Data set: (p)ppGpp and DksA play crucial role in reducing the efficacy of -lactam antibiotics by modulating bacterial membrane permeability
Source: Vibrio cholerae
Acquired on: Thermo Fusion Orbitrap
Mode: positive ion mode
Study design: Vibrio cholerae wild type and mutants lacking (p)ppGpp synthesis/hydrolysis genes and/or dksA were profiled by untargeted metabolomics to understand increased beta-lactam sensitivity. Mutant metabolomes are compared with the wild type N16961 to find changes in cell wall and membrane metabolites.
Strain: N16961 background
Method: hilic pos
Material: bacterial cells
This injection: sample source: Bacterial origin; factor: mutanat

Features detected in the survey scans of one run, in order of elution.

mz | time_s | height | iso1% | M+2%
99.1170 | 654 | 9.1e3 | - | -
171.1016 | 654 | 5.7e3 | - | -
610.6331 | 656 | 5.7e3 | - | -
200.1839 | 656 | 5.6e3 | - | -
520.6294 | 656 | 5.2e3 | - | -
458.6290 | 658 | 8.1e3 | - | -
402.6680 | 663 | 7.2e3 | - | -
468.5819 | 665 | 7.4e3 | - | -
374.7438 | 665 | 7.2e3 | - | -
215.1642 | 665 | 5.9e3 | - | -
572.6772 | 665 | 5.8e3 | - | -
268.8314 | 667 | 1.0e4 | - | -
392.6518 | 667 | 5.5e3 | - | -
145.0972 | 668 | 5.6e3 | - | -
266.8392 | 668 | 5.4e3 | - | -
470.5792 | 670 | 6.9e3 | - | -
104.0788 | 672 | 5.8e3 | - | -
123.0554 | 681 | 3.1e4 | - | -
376.7879 | 681 | 5.9e3 | - | -
588.6512 | 683 | 5.9e3 | - | -
187.1264 | 684 | 7.4e3 | - | -
380.7070 | 684 | 6.8e3 | - | -
331.0450 | 690 | 5.5e3 | - | -
252.9188 | 691 | 5.2e3 | - | -
510.6767 | 693 | 6.1e3 | - | -
99.0554 | 693 | 5.4e3 | - | -
398.6440 | 695 | 5.3e3 | - | -
442.6550 | 699 | 5.5e3 | - | -
126.0550 | 699 | 5.3e3 | - | -
94.9297 | 700 | 6.2e4 | - | -
232.8418 | 700 | 1.2e4 | - | -
221.1536 | 700 | 6.2e3 | - | -
360.7092 | 700 | 5.5e3 | - | -
175.1329 | 702 | 1.2e4 | - | -
239.1490 | 704 | 6.1e3 | - | -
355.0116 | 706 | 6.4e3 | - | -
658.5417 | 706 | 5.8e3 | - | -
276.2534 | 707 | 8.9e3 | - | -
263.2494 | 709 | 9.7e3 | - | -
374.6860 | 711 | 6.6e3 | - | -
